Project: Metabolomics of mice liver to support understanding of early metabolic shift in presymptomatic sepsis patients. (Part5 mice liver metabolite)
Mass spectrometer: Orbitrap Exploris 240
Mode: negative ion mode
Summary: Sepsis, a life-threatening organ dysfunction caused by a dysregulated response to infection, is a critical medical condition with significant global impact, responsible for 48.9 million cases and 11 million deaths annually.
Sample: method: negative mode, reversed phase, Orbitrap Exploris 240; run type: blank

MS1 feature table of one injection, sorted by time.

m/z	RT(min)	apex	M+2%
298.835	1.40	2.2e4	-
343.995	1.42	6.6e4	-
232.764	1.42	3.9e4	-
99.926	1.46	3.1e4	-
119.908	1.53	5.8e4	-
160.893	1.54	8.9e4	-
102.934	1.54	8.7e4	-
146.931	1.54	8.5e4	-
220.909	1.54	8.2e4	-
498.785	1.54	7.9e4	-
159.894	1.54	7.9e4	-
469.781	1.54	7.2e4	-
156.895	1.54	6.9e4	-
122.894	1.54	6.8e4	-
136.902	1.54	6.7e4	-
500.785	1.54	6.0e4	-
164.895	1.54	6.0e4	-
88.933	1.54	5.3e4	-
93.909	1.54	4.9e4	-
161.894	1.54	4.8e4	-
263.866	1.54	4.7e4	-
158.893	1.54	4.3e4	-
190.888	1.54	4.3e4	-
654.720	1.54	4.2e4	-
455.787	1.54	4.2e4	-
188.888	1.54	3.9e4	-
161.926	1.54	3.8e4	-
181.907	1.54	3.6e4	-
432.791	1.54	3.6e4	-
184.890	1.54	3.5e4	-
213.918	1.54	3.5e4	-
187.889	1.54	3.2e4	-
342.825	1.54	3.2e4	-
191.936	1.54	2.9e4	-
539.788	1.54	2.9e4	-
229.899	1.54	2.7e4	-
89.941	1.54	2.5e4	-
189.889	1.54	2.4e4	-
496.790	1.55	5.9e4	-
295.882	1.55	5.5e4	-
274.960	1.55	2.9e4	-
240.872	1.57	6.8e4	-
216.870	1.57	3.7e4	-
216.870	1.60	4.6e4	-
217.871	1.73	3.4e4	-
218.868	1.73	3.1e4	-
147.947	1.73	2.4e4	-
159.860	1.74	4.4e4	-
216.872	1.74	3.9e4	-
332.796	1.87	2.7e4	-
184.856	1.87	2.6e4	-
164.836	1.88	5.4e4	-
223.840	1.88	3.0e4	-
187.861	1.90	4.7e4	-
183.848	1.90	4.0e4	-
297.827	1.90	3.6e4	-
189.858	1.90	2.8e4	-
521.774	1.90	2.5e4	-
185.845	1.91	2.9e4	-
232.764	1.91	2.2e4	-
242.852	1.94	2.6e4	-
253.965	1.94	2.3e4	-
177.957	1.96	3.1e4	-
221.947	1.97	5.9e4	-
161.045	1.98	3.4e4	-
159.855	1.99	2.2e4	-
133.907	2.01	1.0e5	-
283.856	2.01	9.5e4	-
228.846	2.01	9.2e4	-
257.819	2.01	6.8e4	-
285.853	2.01	6.1e4	-
211.918	2.01	4.9e4	-
199.805	2.02	5.8e4	-
203.844	2.02	4.2e4	-
167.928	2.02	3.0e4	-
201.889	2.02	2.3e4	-
259.816	2.03	3.8e4	-
218.867	2.04	2.8e4	-
179.842	2.06	3.9e4	-
255.822	2.08	7.0e4	-
213.889	2.08	2.7e4	-
215.886	2.09	2.4e4	-
171.947	2.11	3.4e4	-
143.910	2.12	2.8e4	-
102.933	2.16	7.6e4	-
101.934	2.19	1.0e5	-
115.921	2.19	9.5e4	-
163.897	2.19	7.6e4	-
130.936	2.19	7.5e4	-
134.895	2.19	7.3e4	-
99.926	2.19	7.2e4	-
121.904	2.19	4.5e4	-
261.851	2.19	4.1e4	-
98.939	2.19	3.7e4	-
174.926	2.19	3.1e4	-
114.949	2.19	2.6e4	-
322.767	2.19	2.4e4	-
102.934	2.21	8.2e4	-
169.907	2.28	9.4e4	-
195.907	2.32	4.4e4	-
